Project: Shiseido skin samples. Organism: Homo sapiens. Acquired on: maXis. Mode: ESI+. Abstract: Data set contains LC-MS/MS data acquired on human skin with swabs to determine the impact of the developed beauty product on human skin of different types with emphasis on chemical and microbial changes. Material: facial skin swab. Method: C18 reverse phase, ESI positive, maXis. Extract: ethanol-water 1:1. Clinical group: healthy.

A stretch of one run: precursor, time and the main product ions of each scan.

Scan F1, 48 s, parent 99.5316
high [> 40 %]: m/z 79.0205, 88.0262, 97.0269
mid [10–40 %]: m/z 97.0020

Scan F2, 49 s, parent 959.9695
high [> 40 %]: m/z 959.9683
low [≤ 10 %]: m/z 135.0551, 357.9100, 454.9401, 490.9351, 519.2928, 525.9500, 648.3129, 682.0301, 732.1095, 794.6116, 814.6346, 837.1547, 864.3611

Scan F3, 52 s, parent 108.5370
high [> 40 %]: m/z 86.0246, 87.0037, 89.9630
mid [10–40 %]: m/z 90.9479

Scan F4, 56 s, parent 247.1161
high [> 40 %]: m/z 247.1137
mid [10–40 %]: m/z 190.9262
low [≤ 10 %]: m/z 194.9083, 206.9168, 208.9351

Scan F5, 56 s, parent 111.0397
high [> 40 %]: m/z 90.5256, 99.5308
mid [10–40 %]: m/z 81.5207, 91.9467, 98.5073

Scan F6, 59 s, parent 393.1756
high [> 40 %]: m/z 393.1720
mid [10–40 %]: m/z 304.3335
low [≤ 10 %]: m/z 147.9810, 224.1210, 272.9166, 273.8520, 303.8750, 307.8945, 322.8900, 332.9172, 347.0030, 354.8832, 354.9044, 356.8965, 359.9119, 368.8520, 371.8737, 374.8675, 378.4083, 390.9078

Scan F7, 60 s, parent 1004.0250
high [> 40 %]: m/z 943.9888, 944.9900
mid [10–40 %]: m/z 157.0857
low [≤ 10 %]: m/z 394.8584, 582.9667, 588.2828, 657.9731, 677.9855, 736.6728, 772.1312, 786.1437, 791.0153, 872.6696, 914.1042, 941.8167, 945.1386, 945.9205, 946.0053

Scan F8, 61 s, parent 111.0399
high [> 40 %]: m/z 79.0195, 88.0235, 97.0293, 99.0121
mid [10–40 %]: m/z 74.9726, 87.0011, 96.0086

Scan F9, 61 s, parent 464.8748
high [> 40 %]: m/z 393.8335, 428.8577, 446.8615
mid [10–40 %]: m/z 315.8577, 342.8047, 346.8203, 350.8784, 356.8096, 359.8739, 362.8212, 367.3915, 368.8879, 369.8943, 370.8767, 372.8011, 374.8232, 392.8295, 392.8637, 405.1999, 410.8323, 412.8823, 419.8022, 429.8532, 429.9185, 430.8676, 445.8011, 446.9640, 447.8587, 448.8188, 449.8609
low [≤ 10 %]: m/z 324.8566, 353.0474, 399.8631, 406.9057, 413.8814, 456.8698

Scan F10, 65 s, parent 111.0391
high [> 40 %]: m/z 87.0055, 88.0235, 97.0282
mid [10–40 %]: m/z 95.0863, 96.0103, 111.0401
low [≤ 10 %]: m/z 81.9031

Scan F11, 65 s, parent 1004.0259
high [> 40 %]: m/z 943.9838
mid [10–40 %]: m/z 452.7997, 944.6579, 944.9872
low [≤ 10 %]: m/z 246.9171, 320.9203, 361.9320, 539.4545, 657.7505, 677.9764, 733.9275, 911.5624, 921.9986, 943.7084, 944.8926, 947.0144, 953.5927, 981.3797

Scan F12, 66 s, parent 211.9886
high [> 40 %]: m/z 124.9706, 133.9787, 142.9843, 161.9371, 172.9694, 174.9503, 201.9459
mid [10–40 %]: m/z 96.9919, 121.0372, 163.9612, 175.9310, 180.0156, 188.9718, 194.9108, 195.1265, 211.9869
low [≤ 10 %]: m/z 134.0483

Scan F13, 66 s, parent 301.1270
high [> 40 %]: m/z 301.1264
mid [10–40 %]: m/z 283.1765
low [≤ 10 %]: m/z 166.9259, 174.8729, 194.9093, 218.8914, 220.0217, 230.9276, 239.9407, 263.9040, 264.8967, 266.9660, 269.9207, 270.9182, 272.8918, 272.9189, 278.8997, 280.9303, 281.9152, 285.2400, 285.9272, 299.1914

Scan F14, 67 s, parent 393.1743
high [> 40 %]: m/z 393.1769
mid [10–40 %]: m/z 285.8358, 355.8834, 373.8985
low [≤ 10 %]: m/z 225.0943, 231.9267, 276.0385, 288.9198, 295.9778, 296.9273, 299.8399, 314.3027, 320.8948, 322.8883, 329.9072, 330.2058, 334.8922, 336.8841, 347.8630, 349.8760, 354.8784, 355.0130, 356.8881, 356.9799, 357.8983, 365.1891, 367.8710, 369.8528, 371.8730, 372.8480, 372.8949, 374.1945, 385.8484, 388.8924, 390.8918, 391.2299

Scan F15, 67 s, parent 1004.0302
high [> 40 %]: m/z 943.9957
mid [10–40 %]: m/z 612.6557, 944.9898
low [≤ 10 %]: m/z 157.0788, 677.9860, 691.2576, 742.3675, 750.6916, 751.6520, 769.9506, 791.0020, 884.6442, 900.1363, 903.0294, 920.6130, 922.0185, 933.5756, 944.0836, 945.9780, 949.8636

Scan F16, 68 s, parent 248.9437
high [> 40 %]: m/z 209.9494, 211.9507, 212.9242, 230.9291, 232.9295, 240.9371
mid [10–40 %]: m/z 103.0714, 140.9156, 145.9526, 163.9647, 176.8969, 185.9252, 194.9488, 196.8971, 214.9172, 221.0622, 224.9240, 225.9652, 227.9700, 238.9520, 239.9436
low [≤ 10 %]: m/z 196.0249

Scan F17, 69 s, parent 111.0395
high [> 40 %]: m/z 87.0013, 88.0253, 97.0256
mid [10–40 %]: m/z 74.9729, 84.0111

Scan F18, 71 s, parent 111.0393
high [> 40 %]: m/z 87.0045, 88.0232, 98.0313, 100.0327

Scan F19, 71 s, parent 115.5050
high [> 40 %]: m/z 84.9822, 97.9906, 99.0044

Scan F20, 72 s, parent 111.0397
high [> 40 %]: m/z 88.0231, 97.0275
mid [10–40 %]: m/z 74.9749, 79.0194, 82.0314, 96.0100, 99.0097, 100.0314
low [≤ 10 %]: m/z 79.0413

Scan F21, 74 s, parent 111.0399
high [> 40 %]: m/z 90.5240, 98.5130, 99.5323
mid [10–40 %]: m/z 88.0209, 88.5233, 91.0256, 108.5387, 109.0401

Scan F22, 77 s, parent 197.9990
high [> 40 %]: m/z 145.0783, 153.9718, 174.9722, 197.9992
mid [10–40 %]: m/z 84.9590, 102.9763, 114.9804, 156.9609, 158.0147, 160.9686, 172.9771, 176.9852, 180.9447, 181.0513, 184.9588

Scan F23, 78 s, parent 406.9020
high [> 40 %]: m/z 232.9366, 388.8957
mid [10–40 %]: m/z 101.0622, 205.0955, 223.9552, 256.9748, 261.9653, 275.8911, 292.9117, 296.8736, 297.3525, 301.7996, 308.9033, 314.8617, 317.8571, 318.1878, 323.2197, 332.8713, 333.8623, 334.8623, 338.8773, 345.9167, 354.8768, 359.2479, 360.8819, 361.8842, 367.8569, 368.8841, 370.8004, 370.8590, 370.8860, 386.9016, 387.0121, 387.9015, 389.8941, 399.3626

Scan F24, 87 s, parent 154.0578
high [> 40 %]: m/z 133.9794, 154.0571
mid [10–40 %]: m/z 106.9917, 125.0026, 132.0434, 136.9499, 142.9848
low [≤ 10 %]: m/z 116.9335, 126.0064, 135.9533, 145.0135

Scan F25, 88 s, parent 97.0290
high [> 40 %]: m/z 78.9689, 78.9977, 97.0280

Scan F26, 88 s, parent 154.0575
high [> 40 %]: m/z 154.0567
mid [10–40 %]: m/z 100.9903, 106.9886, 119.0361, 125.0078, 132.0400, 133.9832
low [≤ 10 %]: m/z 142.9993

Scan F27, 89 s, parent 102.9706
high [> 40 %]: m/z 84.9614
mid [10–40 %]: m/z 88.0224, 97.0312, 102.9703

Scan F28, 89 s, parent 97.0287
high [> 40 %]: m/z 97.0079

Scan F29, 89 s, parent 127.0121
high [> 40 %]: m/z 84.9613, 99.0034, 119.0202, 125.0031
mid [10–40 %]: m/z 97.0075
low [≤ 10 %]: m/z 90.9486

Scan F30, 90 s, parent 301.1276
high [> 40 %]: m/z 301.1270
mid [10–40 %]: m/z 283.1809
low [≤ 10 %]: m/z 159.8663, 181.0556, 216.8840, 219.0391, 231.9037, 236.8987, 245.7762, 245.9185, 247.0382, 248.9371, 250.9471, 258.9724, 267.9064, 269.9186, 270.9156, 289.9381, 299.2321

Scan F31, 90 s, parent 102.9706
high [> 40 %]: m/z 84.9593, 88.0242
mid [10–40 %]: m/z 79.0183, 84.9801, 85.9870, 92.0264, 97.0287, 102.9716
low [≤ 10 %]: m/z 85.8746, 98.8959

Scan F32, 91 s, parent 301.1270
high [> 40 %]: m/z 301.1238
mid [10–40 %]: m/z 263.9016, 282.9196, 283.1749
low [≤ 10 %]: m/z 125.8564, 202.2023, 230.8931, 230.9251, 245.8918, 264.8951, 272.9185, 283.9048, 284.8479, 284.9238

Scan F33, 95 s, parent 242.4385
high [> 40 %]: m/z 107.0480, 167.0341, 172.9162, 187.9189, 197.9808, 230.9354
mid [10–40 %]: m/z 163.8345, 221.8075

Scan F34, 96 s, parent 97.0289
high [> 40 %]: m/z 79.0042

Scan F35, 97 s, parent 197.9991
high [> 40 %]: m/z 153.9547, 156.9748, 174.9839, 178.9785, 197.9986
mid [10–40 %]: m/z 145.0947, 151.1434, 152.9533, 157.9667, 192.9964

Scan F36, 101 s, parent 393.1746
high [> 40 %]: m/z 393.1765
mid [10–40 %]: m/z 348.2265
low [≤ 10 %]: m/z 177.0033, 192.9958, 217.1034, 227.0327, 259.8905, 279.1513, 296.8949, 314.8614, 318.8737, 319.8912, 322.8182, 324.8709, 328.8448, 334.8636, 336.8716, 339.4114, 346.8668, 347.8724, 349.3959, 351.2773, 355.8743, 356.9102, 358.1827, 369.3272, 372.1238, 372.8911, 373.8994, 374.8496, 378.7261, 388.8892, 391.1552, 391.2243

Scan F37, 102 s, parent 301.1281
high [> 40 %]: m/z 301.1253
mid [10–40 %]: m/z 282.9128, 283.1706
low [≤ 10 %]: m/z 117.0095, 172.8936, 177.1039, 194.9079, 216.8864, 218.9556, 248.9317, 258.9238, 268.9533, 272.8992, 276.9367, 281.8958, 299.1023, 299.1530

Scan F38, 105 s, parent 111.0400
high [> 40 %]: m/z 79.0168, 88.0233, 91.0154, 97.0266, 99.0099, 100.0317
mid [10–40 %]: m/z 79.9535

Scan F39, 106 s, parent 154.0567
high [> 40 %]: m/z 132.0434, 141.0444, 154.0548
mid [10–40 %]: m/z 90.9499, 106.9912, 113.9621, 116.9663, 124.9784, 125.0039, 131.9743, 133.9770, 134.9858, 137.0102, 142.9813
low [≤ 10 %]: m/z 110.0170

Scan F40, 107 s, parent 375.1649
high [> 40 %]: m/z 375.1639
mid [10–40 %]: m/z 373.2248
low [≤ 10 %]: m/z 262.8386, 273.8166, 275.8648, 279.8939, 308.9038, 312.8416, 313.9479, 317.1861, 318.8561, 330.9186, 336.8899, 338.8831, 354.9218, 358.8431, 359.2390, 359.8693
